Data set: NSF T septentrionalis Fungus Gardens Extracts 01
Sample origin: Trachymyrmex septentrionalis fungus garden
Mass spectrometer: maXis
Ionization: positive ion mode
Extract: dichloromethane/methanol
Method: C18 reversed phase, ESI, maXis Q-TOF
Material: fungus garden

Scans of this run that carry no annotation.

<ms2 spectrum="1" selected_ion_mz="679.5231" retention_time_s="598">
<mz_array>679.5192 595.4695 551.3235 523.4717 521.3980 465.3344 392.2582 391.2599 353.2018 279.1355</mz_array>
<intensity_array>28 25 25 28 24 26 31 100 32 32</intensity_array>
</ms2>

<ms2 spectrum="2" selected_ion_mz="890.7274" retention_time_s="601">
<mz_array>888.5777 887.5856 610.2777 609.2772 608.2624 319.1146 310.2755 309.2783 284.2688 283.2632</mz_array>
<intensity_array>12 12 9 6 7 7 14 95 13 100</intensity_array>
</ms2>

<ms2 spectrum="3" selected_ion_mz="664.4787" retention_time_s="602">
<mz_array>664.4772 553.3604 552.3525 510.4721 508.3625 492.3302 440.2278 396.2341 334.2026 219.1741</mz_array>
<intensity_array>100 19 58 10 11 19 19 10 14 14</intensity_array>
</ms2>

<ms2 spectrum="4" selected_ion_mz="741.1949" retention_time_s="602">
<mz_array>678.4754 361.0291 359.0272 341.0182 300.0612 299.0608 281.0486 262.2582 241.0704 239.0536</mz_array>
<intensity_array>23 19 43 15 34 79 21 18 26 100</intensity_array>
</ms2>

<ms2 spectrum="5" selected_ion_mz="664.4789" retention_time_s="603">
<mz_array>664.4781 553.3489 552.3553 495.2668 396.2433 351.1402 336.2074 334.2000 245.0906 219.1741</mz_array>
<intensity_array>100 24 87 19 15 13 17 15 15 36</intensity_array>
</ms2>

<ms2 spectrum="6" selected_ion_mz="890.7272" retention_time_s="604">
<mz_array>888.5868 609.2657 591.2591 429.3707 397.1918 310.2794 309.2788 285.2654 284.2673 283.2644</mz_array>
<intensity_array>9 6 8 18 5 29 100 5 15 82</intensity_array>
</ms2>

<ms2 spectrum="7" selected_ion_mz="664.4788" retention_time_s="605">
<mz_array>664.4760 662.5048 553.3583 552.3539 492.3339 441.2256 440.2282 380.2087 278.1414 219.1750</mz_array>
<intensity_array>100 11 20 74 13 14 15 12 11 21</intensity_array>
</ms2>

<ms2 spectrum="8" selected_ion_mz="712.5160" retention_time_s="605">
<mz_array>574.4822 573.4991 525.4857 524.4740 523.4719 480.3292 424.2733 350.1959 267.0883 221.0833</mz_array>
<intensity_array>12 21 10 39 100 8 8 8 7 17</intensity_array>
</ms2>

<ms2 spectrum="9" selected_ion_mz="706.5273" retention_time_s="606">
<mz_array>706.5243 595.4026 594.3986 590.5133 589.5189 563.5022 552.5024 551.5029 482.2718 325.1445</mz_array>
<intensity_array>100 25 57 7 8 7 20 52 16 7</intensity_array>
</ms2>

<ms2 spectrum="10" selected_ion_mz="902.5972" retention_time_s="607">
<mz_array>902.5919 843.5873 842.5807 622.2710 593.2692 406.1885 369.1553 310.1357 309.1288 291.1341</mz_array>
<intensity_array>100 10 8 8 8 11 17 7 8 10</intensity_array>
</ms2>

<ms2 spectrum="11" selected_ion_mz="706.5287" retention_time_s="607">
<mz_array>706.5245 595.4061 594.4001 589.5215 553.4990 552.5090 551.5017 482.2742 438.2851 265.1774</mz_array>
<intensity_array>100 33 64 14 12 15 72 28 9 9</intensity_array>
</ms2>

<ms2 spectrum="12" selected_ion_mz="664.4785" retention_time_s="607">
<mz_array>664.4769 662.4894 553.3513 552.3514 495.2623 492.3286 440.2244 436.2679 380.2049 245.0931</mz_array>
<intensity_array>100 30 30 69 9 9 9 9 9 9</intensity_array>
</ms2>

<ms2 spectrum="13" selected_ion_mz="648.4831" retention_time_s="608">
<mz_array>469.3478 406.2289 378.2285 337.2387 309.2014 304.1534 286.1431 265.1748 193.1183 177.0879</mz_array>
<intensity_array>27 25 52 37 46 37 47 27 35 100</intensity_array>
</ms2>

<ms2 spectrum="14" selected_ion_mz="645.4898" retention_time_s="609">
<mz_array>469.3477 378.2270 360.2149 337.2357 309.2012 286.1425 265.1783 193.1206 190.1220 177.0887</mz_array>
<intensity_array>22 42 17 42 56 29 42 62 27 100</intensity_array>
</ms2>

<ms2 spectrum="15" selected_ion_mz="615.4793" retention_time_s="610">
<mz_array>497.3880 469.3467 338.2395 337.2312 310.2052 309.2033 223.0639 194.1203 193.1185 177.0884</mz_array>
<intensity_array>18 25 23 44 18 50 23 13 50 100</intensity_array>
</ms2>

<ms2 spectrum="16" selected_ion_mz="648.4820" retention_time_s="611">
<mz_array>406.2218 379.2280 378.2257 322.1673 304.1551 287.1473 286.1431 276.1620 245.1185 190.1222</mz_array>
<intensity_array>38 26 99 44 38 28 100 25 25 38</intensity_array>
</ms2>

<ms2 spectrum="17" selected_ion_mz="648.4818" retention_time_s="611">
<mz_array>490.3599 434.2914 406.2220 379.2307 378.2256 350.1600 322.1629 304.1534 286.1443 190.1231</mz_array>
<intensity_array>30 31 38 29 82 42 33 81 100 34</intensity_array>
</ms2>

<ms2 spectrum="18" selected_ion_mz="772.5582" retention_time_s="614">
<mz_array>687.4809 475.3399 450.3289 449.3276 431.3150 363.2569 339.1451 321.1372 275.1289 184.0725</mz_array>
<intensity_array>29 23 35 100 38 18 25 41 17 55</intensity_array>
</ms2>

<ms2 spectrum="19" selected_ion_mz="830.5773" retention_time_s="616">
<mz_array>830.5744 828.5601 771.5634 770.5461 650.5723 336.1664 335.1705 334.1695 295.1180 233.1462</mz_array>
<intensity_array>100 7 5 7 5 4 4 10 3 3</intensity_array>
</ms2>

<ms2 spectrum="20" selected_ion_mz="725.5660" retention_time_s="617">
<mz_array>336.1430 312.1457 295.1351 294.1311 290.1362 266.1378 248.1329 246.1471 244.1329 237.0747</mz_array>
<intensity_array>52 28 47 100 48 21 24 32 37 29</intensity_array>
</ms2>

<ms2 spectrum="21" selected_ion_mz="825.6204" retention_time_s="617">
<mz_array>480.3278 352.1733 350.1646 335.1672 334.1645 332.1490 316.1533 306.1729 295.1167 288.1559</mz_array>
<intensity_array>7 22 6 19 100 18 7 9 8 15</intensity_array>
</ms2>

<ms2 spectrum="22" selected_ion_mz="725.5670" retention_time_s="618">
<mz_array>336.1492 312.1436 295.1385 294.1338 276.1219 266.1419 250.1427 248.1324 237.0743 220.1303</mz_array>
<intensity_array>11 15 19 100 9 9 12 8 19 11</intensity_array>
</ms2>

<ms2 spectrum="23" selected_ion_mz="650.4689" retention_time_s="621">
<mz_array>650.4672 648.4478 647.4500 589.4422 538.3422 537.3373 536.3295 535.3218 477.3222 213.0735</mz_array>
<intensity_array>100 43 45 41 12 51 10 12 11 31</intensity_array>
</ms2>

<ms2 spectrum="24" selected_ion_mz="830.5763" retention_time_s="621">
<mz_array>830.5748 828.5546 771.5598 770.5516 353.1846 352.1761 339.1430 335.1687 334.1654 197.0807</mz_array>
<intensity_array>100 9 4 13 3 4 2 2 12 3</intensity_array>
</ms2>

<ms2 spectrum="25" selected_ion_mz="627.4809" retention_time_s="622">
<mz_array>337.2420 335.2540 216.0846 215.0768 214.0775 213.0770 211.0603 195.0644 193.0497 172.0967</mz_array>
<intensity_array>12 10 14 11 12 100 42 19 27 10</intensity_array>
</ms2>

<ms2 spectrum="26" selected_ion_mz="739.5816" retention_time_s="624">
<mz_array>600.5038 599.5023 326.1587 309.1525 308.1489 306.1355 290.1379 280.1562 262.1453 244.1336</mz_array>
<intensity_array>9 21 5 20 100 12 16 9 8 7</intensity_array>
</ms2>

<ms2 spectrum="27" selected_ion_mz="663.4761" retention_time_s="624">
<mz_array>663.4800 661.4692 549.3344 495.2844 341.3182 308.1491 297.2094 241.1940 231.2106 191.1036</mz_array>
<intensity_array>31 100 24 21 25 23 24 26 22 20</intensity_array>
</ms2>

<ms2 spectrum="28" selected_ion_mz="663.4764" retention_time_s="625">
<mz_array>663.4791 661.4667 603.4515 564.5067 563.5077 551.3180 306.1286 297.2058 241.0842 207.1358</mz_array>
<intensity_array>100 94 27 24 27 28 42 36 30 25</intensity_array>
</ms2>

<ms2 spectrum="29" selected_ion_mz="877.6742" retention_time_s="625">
<mz_array>877.6717 874.5769 873.5797 595.2814 594.2762 576.5060 575.5034 535.2653 310.2802 309.2805</mz_array>
<intensity_array>100 18 41 24 31 12 10 11 30 51</intensity_array>
</ms2>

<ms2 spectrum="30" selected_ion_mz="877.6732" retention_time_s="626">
<mz_array>877.6765 875.6035 874.5871 873.5731 596.2933 595.2769 594.2720 575.5030 310.2808 309.2778</mz_array>
<intensity_array>100 12 28 45 12 26 37 20 33 45</intensity_array>
</ms2>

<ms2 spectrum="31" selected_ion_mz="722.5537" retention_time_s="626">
<mz_array>535.4739 452.3330 340.2124 308.1501 290.1384 280.1519 262.1443 251.0987 250.1441 234.1453</mz_array>
<intensity_array>25 22 16 100 38 23 35 33 26 19</intensity_array>
</ms2>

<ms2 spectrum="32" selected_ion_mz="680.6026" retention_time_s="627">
<mz_array>648.6296 564.4995 563.5000 551.3218 523.4711 495.2670 327.2020 282.2778 280.2567 219.1827</mz_array>
<intensity_array>18 56 100 18 17 20 42 31 24 17</intensity_array>
</ms2>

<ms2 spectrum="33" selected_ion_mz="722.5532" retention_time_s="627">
<mz_array>393.1933 308.1496 290.1432 280.1577 262.1456 251.0907 250.1486 242.2026 241.1963 216.1349</mz_array>
<intensity_array>15 100 23 31 32 38 15 23 21 17</intensity_array>
</ms2>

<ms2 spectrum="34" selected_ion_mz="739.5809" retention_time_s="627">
<mz_array>737.4753 600.5045 599.5006 326.1583 309.1530 308.1488 290.1380 280.1547 262.1468 244.1336</mz_array>
<intensity_array>46 11 19 10 13 100 18 9 14 11</intensity_array>
</ms2>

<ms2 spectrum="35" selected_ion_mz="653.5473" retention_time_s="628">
<mz_array>544.3591 282.1314 280.1178 265.1241 264.1220 262.1091 236.1286 220.0980 192.1379 190.1203</mz_array>
<intensity_array>15 18 23 21 100 65 25 20 28 8</intensity_array>
</ms2>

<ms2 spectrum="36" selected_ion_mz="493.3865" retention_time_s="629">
<mz_array>493.3891 420.4139 382.2646 381.2619 364.7911 311.0209 296.2175 270.1361 269.1367 253.1894</mz_array>
<intensity_array>82 8 20 100 7 8 7 8 36 8</intensity_array>
</ms2>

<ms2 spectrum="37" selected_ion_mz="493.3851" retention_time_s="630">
<mz_array>493.3842 490.4465 408.1259 382.2639 381.2611 365.1400 271.1934 270.1401 269.1372 223.1246</mz_array>
<intensity_array>70 2 2 24 100 3 3 3 18 6</intensity_array>
</ms2>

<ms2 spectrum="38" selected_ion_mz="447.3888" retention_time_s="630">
<mz_array>411.3602 394.3631 393.3514 381.3570 299.2704 253.1916 231.1395 211.1530 187.1506 165.0958</mz_array>
<intensity_array>23 47 100 23 13 16 13 19 21 17</intensity_array>
</ms2>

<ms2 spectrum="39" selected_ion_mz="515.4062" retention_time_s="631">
<mz_array>515.4076 485.3846 484.3800 483.3795 483.2613 483.2125 473.3736 453.4557 191.1435 182.1878</mz_array>
<intensity_array>83 4 31 100 2 2 2 2 2 3</intensity_array>
</ms2>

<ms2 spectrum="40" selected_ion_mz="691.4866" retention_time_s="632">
<mz_array>691.4830 579.3580 576.5002 575.5079 567.3463 565.3389 551.5048 537.4936 453.2231 439.2052</mz_array>
<intensity_array>87 47 34 60 32 100 43 47 85 35</intensity_array>
</ms2>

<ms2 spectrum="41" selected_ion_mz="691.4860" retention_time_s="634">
<mz_array>691.4869 580.3670 579.3591 575.4976 566.3535 565.3430 552.4999 551.5053 328.0779 327.0764</mz_array>
<intensity_array>100 24 25 32 58 69 37 42 29 38</intensity_array>
</ms2>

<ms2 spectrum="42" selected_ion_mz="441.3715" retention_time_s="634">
<mz_array>441.3693 400.3744 382.3972 381.2764 352.4027 277.1463 269.2014 259.1703 249.2501 191.1067</mz_array>
<intensity_array>100 7 6 6 7 9 7 10 7 17</intensity_array>
</ms2>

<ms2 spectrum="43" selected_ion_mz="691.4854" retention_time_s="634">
<mz_array>691.4813 689.5344 579.3589 576.5115 565.3417 551.5004 537.4820 453.2207 439.2048 327.0803</mz_array>
<intensity_array>100 76 20 21 66 30 35 44 33 22</intensity_array>
</ms2>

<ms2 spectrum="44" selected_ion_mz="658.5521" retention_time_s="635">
<mz_array>656.4865 623.5209 546.3775 544.3566 339.2867 313.2735 279.2307 264.1186 227.1299 207.0673</mz_array>
<intensity_array>100 14 50 15 15 42 21 15 14 15</intensity_array>
</ms2>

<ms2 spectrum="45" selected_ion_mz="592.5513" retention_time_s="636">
<mz_array>590.5638 590.4789 327.3316 310.3086 308.2984 259.2448 239.1473 209.0823 195.1307 176.0329</mz_array>
<intensity_array>11 21 11 27 13 11 100 12 13 11</intensity_array>
</ms2>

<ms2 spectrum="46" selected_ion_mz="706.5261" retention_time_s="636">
<mz_array>706.5226 692.4857 691.4885 594.3954 579.3605 565.3440 552.5096 551.5020 550.4120 377.3190</mz_array>
<intensity_array>100 22 69 14 14 40 16 27 13 32</intensity_array>
</ms2>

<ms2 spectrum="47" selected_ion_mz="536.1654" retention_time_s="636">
<mz_array>415.0384 359.0315 344.9759 326.9656 300.0617 299.0627 283.0524 283.0276 282.0503 281.0523</mz_array>
<intensity_array>20 16 20 30 40 100 12 15 13 44</intensity_array>
</ms2>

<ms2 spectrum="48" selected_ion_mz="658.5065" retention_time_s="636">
<mz_array>658.5031 656.4802 546.3780 545.3608 321.2453 313.2739 251.1879 239.0603 227.0929 223.0673</mz_array>
<intensity_array>100 54 33 19 10 19 9 9 11 10</intensity_array>
</ms2>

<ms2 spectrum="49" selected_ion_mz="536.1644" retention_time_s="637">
<mz_array>415.0407 359.0284 344.9732 326.9722 301.0755 299.0638 283.0298 282.2814 281.0500 207.0288</mz_array>
<intensity_array>24 23 41 25 22 100 30 32 36 17</intensity_array>
</ms2>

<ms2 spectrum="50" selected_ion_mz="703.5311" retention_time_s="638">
<mz_array>594.3969 589.5264 551.4989 550.4092 337.2365 266.1801 265.1790 193.1240 178.0912 177.0894</mz_array>
<intensity_array>20 55 36 31 92 30 78 30 22 100</intensity_array>
</ms2>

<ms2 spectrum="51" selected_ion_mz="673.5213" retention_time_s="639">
<mz_array>670.5093 497.3844 425.3278 338.2356 337.2350 266.1783 265.1779 193.1207 178.0934 177.0885</mz_array>
<intensity_array>8 21 12 12 100 9 34 55 9 76</intensity_array>
</ms2>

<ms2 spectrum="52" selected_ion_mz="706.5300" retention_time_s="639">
<mz_array>706.5222 692.4913 691.4837 579.3564 566.3474 565.3455 551.5049 377.3224 337.2348 265.1789</mz_array>
<intensity_array>56 31 100 21 18 31 19 22 30 23</intensity_array>
</ms2>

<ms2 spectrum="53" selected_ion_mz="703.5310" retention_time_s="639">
<mz_array>594.3995 579.3698 551.5083 550.4098 425.3280 338.2377 337.2326 265.1771 193.1179 177.0903</mz_array>
<intensity_array>20 23 39 22 25 27 46 100 19 41</intensity_array>
</ms2>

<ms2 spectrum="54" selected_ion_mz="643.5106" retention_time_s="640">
<mz_array>515.3981 497.3816 338.2310 337.2349 255.1183 194.1168 193.1183 178.0860 177.1158 177.0881</mz_array>
<intensity_array>13 25 18 84 10 18 42 10 12 100</intensity_array>
</ms2>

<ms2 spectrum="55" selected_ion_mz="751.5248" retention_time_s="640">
<mz_array>749.5449 748.5277 693.4904 692.4854 691.4852 579.3623 566.3499 565.3466 453.2138 408.3086</mz_array>
<intensity_array>10 13 22 45 100 30 38 42 21 9</intensity_array>
</ms2>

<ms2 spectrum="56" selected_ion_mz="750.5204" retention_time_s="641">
<mz_array>693.4849 692.4886 691.4843 580.3602 579.3538 575.4937 566.3507 565.3432 439.2001 406.2963</mz_array>
<intensity_array>17 87 100 14 22 28 25 57 17 13</intensity_array>
</ms2>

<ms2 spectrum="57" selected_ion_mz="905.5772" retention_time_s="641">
<mz_array>905.5779 902.0879 629.2916 628.2880 627.2780 626.2775 615.7400 567.2598 385.3568 297.2929</mz_array>
<intensity_array>100 10 8 18 34 10 8 13 10 9</intensity_array>
</ms2>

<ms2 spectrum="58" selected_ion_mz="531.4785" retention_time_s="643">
<mz_array>531.4829 529.4526 529.0797 478.4662 324.3159 291.1658 279.2294 267.2110 261.2496 252.1525</mz_array>
<intensity_array>72 100 17 15 15 17 18 14 15 15</intensity_array>
</ms2>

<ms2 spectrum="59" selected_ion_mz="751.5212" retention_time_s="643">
<mz_array>693.4734 692.4841 691.4839 579.3566 575.5064 572.5429 566.3484 565.3435 453.2135 234.2225</mz_array>
<intensity_array>14 60 100 32 12 17 20 64 21 21</intensity_array>
</ms2>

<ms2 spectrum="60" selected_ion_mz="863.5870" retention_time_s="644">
<mz_array>863.5884 861.5681 860.6027 803.5640 751.4645 342.1370 329.2518 312.1143 311.1082 307.2761</mz_array>
<intensity_array>100 13 12 20 14 12 18 19 14 12</intensity_array>
</ms2>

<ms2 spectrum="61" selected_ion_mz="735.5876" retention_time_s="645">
<mz_array>735.5786 732.4097 651.5308 522.4012 521.3891 409.2695 392.2592 391.2595 363.2581 279.1360</mz_array>
<intensity_array>45 31 31 47 44 17 16 100 18 46</intensity_array>
</ms2>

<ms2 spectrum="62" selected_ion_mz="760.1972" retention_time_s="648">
<mz_array>429.0886 359.0248 357.0659 356.0704 355.0724 300.0623 299.0655 285.0100 283.0376 281.0480</mz_array>
<intensity_array>35 57 50 67 100 70 85 54 38 40</intensity_array>
</ms2>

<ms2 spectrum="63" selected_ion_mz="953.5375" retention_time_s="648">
<mz_array>732.4155 731.4058 676.3439 675.3514 620.2950 619.2927 565.2430 564.2328 563.2224 406.1942</mz_array>
<intensity_array>28 30 21 63 32 50 14 31 100 22</intensity_array>
</ms2>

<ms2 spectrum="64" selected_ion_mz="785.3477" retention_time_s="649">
<mz_array>783.7380 782.7532 563.2277 411.3978 322.2031 311.1182 310.2816 309.2764 297.0879 281.2650</mz_array>
<intensity_array>6 7 36 6 6 12 15 100 6 6</intensity_array>
</ms2>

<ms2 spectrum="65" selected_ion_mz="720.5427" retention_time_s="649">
<mz_array>720.5447 718.5240 609.4274 608.4091 579.3511 564.4238 548.3906 452.3020 392.2727 195.0036</mz_array>
<intensity_array>100 13 29 45 14 22 15 34 16 24</intensity_array>
</ms2>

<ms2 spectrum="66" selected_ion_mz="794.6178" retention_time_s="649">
<mz_array>791.6259 790.6217 763.5781 657.5098 633.4133 535.9669 304.1673 237.1193 235.0950 197.0807</mz_array>
<intensity_array>11 13 13 9 9 13 10 10 100 9</intensity_array>
</ms2>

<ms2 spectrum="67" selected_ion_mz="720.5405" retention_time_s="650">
<mz_array>720.5408 705.5053 608.4141 580.3606 579.3625 564.4185 548.3979 523.4732 452.2977 194.9992</mz_array>
<intensity_array>100 12 54 13 18 15 19 15 17 12</intensity_array>
</ms2>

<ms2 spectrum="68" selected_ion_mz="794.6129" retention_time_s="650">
<mz_array>794.6171 791.6205 791.4902 790.6260 430.0909 356.0676 355.0641 236.0984 235.0958 197.0783</mz_array>
<intensity_array>41 21 13 16 14 15 12 20 100 21</intensity_array>
</ms2>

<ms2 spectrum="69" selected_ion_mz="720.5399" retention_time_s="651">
<mz_array>720.5380 705.4994 609.4136 608.4183 579.3502 564.4246 548.3920 496.2913 452.3009 195.0053</mz_array>
<intensity_array>100 14 14 41 8 6 12 16 10 7</intensity_array>
</ms2>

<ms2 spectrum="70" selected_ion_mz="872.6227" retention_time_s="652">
<mz_array>872.6269 870.6021 812.6056 594.2722 593.2720 533.2498 395.2372 334.1694 325.1220 323.1082</mz_array>
<intensity_array>100 28 6 6 12 10 8 7 6 7</intensity_array>
</ms2>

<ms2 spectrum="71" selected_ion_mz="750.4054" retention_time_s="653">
<mz_array>713.4268 712.3840 711.3798 710.3808 709.3800 692.4880 691.4835 579.3625 565.3481 439.1955</mz_array>
<intensity_array>2 12 47 41 100 8 13 4 7 3</intensity_array>
</ms2>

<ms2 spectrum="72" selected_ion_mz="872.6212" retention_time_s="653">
<mz_array>872.6194 870.6035 593.2635 362.1561 325.1314 323.1354 323.1114 295.1130 283.0753 279.1252</mz_array>
<intensity_array>100 17 5 9 11 6 5 4 4 3</intensity_array>
</ms2>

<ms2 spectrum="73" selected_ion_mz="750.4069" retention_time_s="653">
<mz_array>713.3810 712.3823 711.3778 710.3847 709.3820 693.3468 692.4911 691.4880 565.3383 453.2241</mz_array>
<intensity_array>3 17 50 45 100 2 4 9 3 3</intensity_array>
</ms2>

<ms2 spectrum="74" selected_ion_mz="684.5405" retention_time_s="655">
<mz_array>577.3624 295.1161 259.0802 257.0657 241.0692 240.0573 239.0551 221.0445 195.0639 193.0503</mz_array>
<intensity_array>12 13 10 10 11 13 100 22 25 25</intensity_array>
</ms2>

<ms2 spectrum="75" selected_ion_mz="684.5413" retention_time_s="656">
<mz_array>496.2687 407.3089 295.1177 269.1315 257.0692 241.0672 240.0617 239.0548 221.0477 193.0484</mz_array>
<intensity_array>6 9 19 7 8 6 15 100 22 6</intensity_array>
</ms2>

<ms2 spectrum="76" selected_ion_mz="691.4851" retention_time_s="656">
<mz_array>689.4927 579.3566 578.3799 577.3691 566.3441 565.3435 454.2132 453.2185 439.2037 327.0751</mz_array>
<intensity_array>100 21 6 24 7 19 6 19 11 20</intensity_array>
</ms2>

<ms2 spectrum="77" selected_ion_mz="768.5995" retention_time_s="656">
<mz_array>554.3988 481.3320 480.3318 424.2659 386.2172 351.1957 322.1263 294.1317 278.1406 265.0659</mz_array>
<intensity_array>39 28 100 91 25 34 41 38 38 37</intensity_array>
</ms2>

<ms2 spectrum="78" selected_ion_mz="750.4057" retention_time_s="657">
<mz_array>713.3859 712.3813 711.3796 710.3829 709.3804 692.4796 691.4810 579.3577 565.3419 453.2224</mz_array>
<intensity_array>2 17 52 50 100 2 4 1 2 2</intensity_array>
</ms2>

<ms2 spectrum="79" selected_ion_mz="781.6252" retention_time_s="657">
<mz_array>392.2103 337.1497 336.1433 319.1391 318.1299 316.1266 309.2743 290.1398 246.1502 184.0743</mz_array>
<intensity_array>20 16 100 18 19 15 19 49 22 32</intensity_array>
</ms2>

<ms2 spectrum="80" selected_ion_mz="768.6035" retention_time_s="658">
<mz_array>579.3582 480.3322 424.2701 396.2822 322.1302 294.1341 279.1449 278.1383 276.1198 250.1508</mz_array>
<intensity_array>40 37 63 27 100 24 37 89 47 24</intensity_array>
</ms2>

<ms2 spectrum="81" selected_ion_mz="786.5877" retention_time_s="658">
<mz_array>786.5847 784.5757 674.4692 575.5129 336.1479 310.2794 309.2790 282.1054 281.1008 175.0823</mz_array>
<intensity_array>100 22 11 10 7 5 25 5 14 5</intensity_array>
</ms2>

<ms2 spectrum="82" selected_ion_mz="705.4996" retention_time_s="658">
<mz_array>705.4955 692.4869 691.4829 580.3611 579.3664 565.3489 454.2243 453.2200 327.0745 251.2344</mz_array>
<intensity_array>71 20 87 34 91 73 22 100 35 17</intensity_array>
</ms2>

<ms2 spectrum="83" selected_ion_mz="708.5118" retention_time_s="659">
<mz_array>705.5007 692.4812 691.4806 580.3573 579.3572 566.3480 565.3420 551.5179 453.2208 327.0772</mz_array>
<intensity_array>29 31 100 27 49 42 46 31 24 32</intensity_array>
</ms2>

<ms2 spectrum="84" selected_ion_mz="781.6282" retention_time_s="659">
<mz_array>337.1543 336.1432 318.1301 316.1199 309.2775 291.1423 290.1387 246.1474 244.1325 184.0733</mz_array>
<intensity_array>20 100 21 15 20 14 25 16 22 18</intensity_array>
</ms2>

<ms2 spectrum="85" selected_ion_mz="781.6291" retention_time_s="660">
<mz_array>336.1432 334.1305 318.1287 316.1170 309.2798 292.1477 290.1363 246.1471 244.1324 184.0732</mz_array>
<intensity_array>100 20 31 25 14 16 46 56 28 20</intensity_array>
</ms2>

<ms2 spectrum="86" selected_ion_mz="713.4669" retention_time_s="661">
<mz_array>713.4684 693.4808 567.3630 525.4747 524.4708 523.4717 316.1941 299.2683 267.1698 195.0084</mz_array>
<intensity_array>100 11 12 12 41 55 11 9 10 8</intensity_array>
</ms2>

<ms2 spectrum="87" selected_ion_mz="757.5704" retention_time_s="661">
<mz_array>757.5712 755.5763 710.5914 692.5847 684.9724 645.4463 597.4859 515.3807 431.2537 184.0848</mz_array>
<intensity_array>100 5 4 3 4 16 4 9 4 4</intensity_array>
</ms2>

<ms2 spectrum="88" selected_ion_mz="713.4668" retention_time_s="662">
<mz_array>713.4621 694.6341 693.4841 626.6383 574.4824 524.4647 523.4676 439.2162 379.3047 195.0033</mz_array>
<intensity_array>100 14 23 9 10 44 92 9 10 27</intensity_array>
</ms2>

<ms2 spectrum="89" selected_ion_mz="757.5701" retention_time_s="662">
<mz_array>757.5704 755.5157 713.3857 712.3814 645.4459 561.3836 523.4723 515.3795 432.2445 242.2261</mz_array>
<intensity_array>100 3 8 4 10 5 4 5 4 4</intensity_array>
</ms2>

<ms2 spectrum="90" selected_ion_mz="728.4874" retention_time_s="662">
<mz_array>728.4837 725.5563 725.4689 695.6188 600.4810 581.3787 580.9435 551.5071 489.3684 370.3399</mz_array>
<intensity_array>100 8 11 6 7 7 7 8 7 6</intensity_array>
</ms2>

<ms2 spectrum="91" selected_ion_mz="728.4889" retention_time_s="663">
<mz_array>728.4830 726.4662 725.4786 707.5013 573.4779 313.1987 283.1606 273.2140 242.0720 220.2188</mz_array>
<intensity_array>100 21 16 12 12 7 8 7 7 9</intensity_array>
</ms2>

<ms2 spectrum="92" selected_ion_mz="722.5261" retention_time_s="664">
<mz_array>719.6141 707.5050 706.5052 705.4998 704.4802 580.3597 579.3592 454.2215 453.2153 327.0774</mz_array>
<intensity_array>6 7 45 100 4 13 54 9 10 12</intensity_array>
</ms2>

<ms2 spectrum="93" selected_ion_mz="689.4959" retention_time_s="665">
<mz_array>689.4958 580.3577 579.3833 578.3755 577.3655 565.3428 465.2466 241.0679 197.0830 195.0742</mz_array>
<intensity_array>100 7 11 9 39 8 7 15 10 9</intensity_array>
</ms2>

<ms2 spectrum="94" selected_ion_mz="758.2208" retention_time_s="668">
<mz_array>429.0875 415.0375 359.0259 355.0686 341.0206 300.0641 299.0616 281.0513 239.0973 225.0485</mz_array>
<intensity_array>35 96 100 63 47 43 98 33 68 28</intensity_array>
</ms2>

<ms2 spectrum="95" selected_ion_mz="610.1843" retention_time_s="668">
<mz_array>418.9967 400.9855 357.0640 356.0687 355.0697 300.0639 299.0627 286.0114 285.0092 239.0968</mz_array>
<intensity_array>23 26 21 18 100 23 56 21 25 43</intensity_array>
</ms2>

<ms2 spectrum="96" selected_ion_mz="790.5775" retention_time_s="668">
<mz_array>790.5837 785.5566 755.5063 674.4606 663.5555 571.2939 442.3390 350.2380 299.0677 170.1163</mz_array>
<intensity_array>100 14 14 13 14 14 14 14 13 17</intensity_array>
</ms2>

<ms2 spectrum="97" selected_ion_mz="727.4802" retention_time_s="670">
<mz_array>727.4816 725.4537 707.5148 706.5015 671.4775 591.4160 581.3696 580.3691 361.3506 221.1225</mz_array>
<intensity_array>100 4 9 9 1 1 3 5 1 1</intensity_array>
</ms2>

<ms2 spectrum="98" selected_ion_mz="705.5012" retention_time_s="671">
<mz_array>705.5046 580.3628 579.3577 453.2192 434.2889 350.1624 327.0815 322.1635 304.1548 286.1438</mz_array>
<intensity_array>69 21 100 40 47 29 22 47 26 30</intensity_array>
</ms2>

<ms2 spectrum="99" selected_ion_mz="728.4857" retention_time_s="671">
<mz_array>728.4866 726.5259 726.4713 725.4650 707.5159 581.3663 580.3476 573.4820 219.2081 195.0010</mz_array>
<intensity_array>100 3 5 4 3 7 4 3 4 3</intensity_array>
</ms2>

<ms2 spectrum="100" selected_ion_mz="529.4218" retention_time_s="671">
<mz_array>529.4259 526.4318 498.3937 497.3957 497.3252 472.4698 414.9436 389.1659 372.2927 237.2203</mz_array>
<intensity_array>73 8 43 100 11 6 7 9 10 10</intensity_array>
</ms2>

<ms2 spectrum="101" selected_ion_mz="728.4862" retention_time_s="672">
<mz_array>728.4854 726.4823 725.5762 725.4553 708.5083 707.5065 575.4980 433.3055 333.3194 328.1142</mz_array>
<intensity_array>100 3 3 5 11 6 5 3 2 3</intensity_array>
</ms2>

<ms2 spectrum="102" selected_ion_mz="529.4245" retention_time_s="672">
<mz_array>529.4227 520.0077 512.4733 499.3931 498.4022 497.3918 487.9420 472.4486 327.1416 187.1116</mz_array>
<intensity_array>82 4 9 7 42 100 7 10 13 9</intensity_array>
</ms2>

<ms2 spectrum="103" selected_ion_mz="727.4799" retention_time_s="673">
<mz_array>727.4809 708.5170 707.5081 706.4997 581.3671 580.3744 579.3561 551.5146 487.4483 454.2188</mz_array>
<intensity_array>100 3 6 7 2 3 2 1 1 2</intensity_array>
</ms2>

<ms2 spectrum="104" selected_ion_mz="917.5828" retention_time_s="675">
<mz_array>917.5830 915.0624 784.4404 639.2771 637.2351 623.2412 608.2587 607.2472 356.0597 218.1055</mz_array>
<intensity_array>100 17 18 39 18 19 24 22 16 21</intensity_array>
</ms2>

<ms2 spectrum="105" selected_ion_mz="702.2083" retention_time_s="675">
<mz_array>579.3605 462.2856 453.2199 435.2885 434.2874 350.1609 327.0761 322.1624 304.1570 286.1425</mz_array>
<intensity_array>100 40 55 22 34 64 18 59 26 65</intensity_array>
</ms2>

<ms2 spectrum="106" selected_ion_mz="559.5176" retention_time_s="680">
<mz_array>559.5132 521.2587 500.4435 473.3831 363.0280 320.0513 292.1638 284.0483</mz_array>
<intensity_array>100 5 7 4 5 7 7 9</intensity_array>
</ms2>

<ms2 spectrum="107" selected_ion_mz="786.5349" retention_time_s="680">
<mz_array>786.5382 727.4876 705.4962 663.4550 607.3882 553.3185 552.3394 551.3322 495.2693 371.3160</mz_array>
<intensity_array>17 17 25 30 56 16 40 100 28 17</intensity_array>
</ms2>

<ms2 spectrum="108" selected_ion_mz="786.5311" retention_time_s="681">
<mz_array>664.4559 663.4622 609.3966 608.3851 607.4619 607.3914 552.3292 551.3202 496.2833 495.2609</mz_array>
<intensity_array>23 48 24 43 17 86 26 100 22 70</intensity_array>
</ms2>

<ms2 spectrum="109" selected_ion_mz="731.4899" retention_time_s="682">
<mz_array>729.4907 728.4814 727.4907 720.3899 687.4349 686.4338 665.2931 647.4228 551.3265 495.2652</mz_array>
<intensity_array>50 100 29 15 17 25 10 19 10 10</intensity_array>
</ms2>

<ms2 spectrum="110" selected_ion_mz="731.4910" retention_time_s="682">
<mz_array>731.4891 729.4872 728.4782 727.4847 688.4362 687.4365 686.4391 647.4223 608.3893 551.3336</mz_array>
<intensity_array>10 57 100 34 9 35 22 21 12 15</intensity_array>
</ms2>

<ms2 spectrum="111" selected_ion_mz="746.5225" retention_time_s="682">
<mz_array>687.4320 686.4358 685.4382 664.4606 608.3908 607.3824 553.3388 551.3277 495.2664 297.1480</mz_array>
<intensity_array>23 51 100 22 25 41 27 51 63 21</intensity_array>
</ms2>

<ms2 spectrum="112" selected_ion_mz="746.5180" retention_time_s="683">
<mz_array>744.5228 687.4410 686.4424 685.4383 663.4472 607.3955 551.3323 496.2864 495.2691 195.0034</mz_array>
<intensity_array>23 30 54 100 27 44 72 22 32 19</intensity_array>
</ms2>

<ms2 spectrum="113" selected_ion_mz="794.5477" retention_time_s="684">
<mz_array>755.3506 728.4867 665.0110 664.4591 663.4496 608.3967 607.3900 552.3344 551.3247 495.2709</mz_array>
<intensity_array>15 15 14 25 33 43 100 13 80 21</intensity_array>
</ms2>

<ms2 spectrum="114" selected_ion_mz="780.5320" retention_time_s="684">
<mz_array>705.4845 663.4549 609.4000 608.3878 607.3939 552.3311 551.3228 496.2584 495.2735 231.2009</mz_array>
<intensity_array>21 53 28 41 93 50 100 20 44 21</intensity_array>
</ms2>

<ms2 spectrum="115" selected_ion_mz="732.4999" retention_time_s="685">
<mz_array>730.4913 729.4862 728.4833 687.4531 662.5864 607.4014 551.3297 434.2331 215.0453 184.0964</mz_array>
<intensity_array>28 100 91 12 12 11 47 12 14 11</intensity_array>
</ms2>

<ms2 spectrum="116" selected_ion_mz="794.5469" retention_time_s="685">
<mz_array>706.4951 705.5011 664.4702 663.4471 608.3947 607.3886 577.4238 552.3250 551.3283 495.2612</mz_array>
<intensity_array>13 15 18 30 20 100 14 15 80 29</intensity_array>
</ms2>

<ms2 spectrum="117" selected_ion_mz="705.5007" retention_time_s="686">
<mz_array>705.4988 685.4225 607.3999 581.3633 580.3618 579.3585 455.2270 454.2193 453.2152 327.0785</mz_array>
<intensity_array>97 12 5 9 26 100 5 15 55 25</intensity_array>
</ms2>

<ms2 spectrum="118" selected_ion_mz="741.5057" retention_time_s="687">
<mz_array>741.5034 739.6848 739.4753 738.5505 685.4529 597.4984 323.1830 311.2274 257.1551 255.1556</mz_array>
<intensity_array>100 13 13 10 8 7 14 8 7 7</intensity_array>
</ms2>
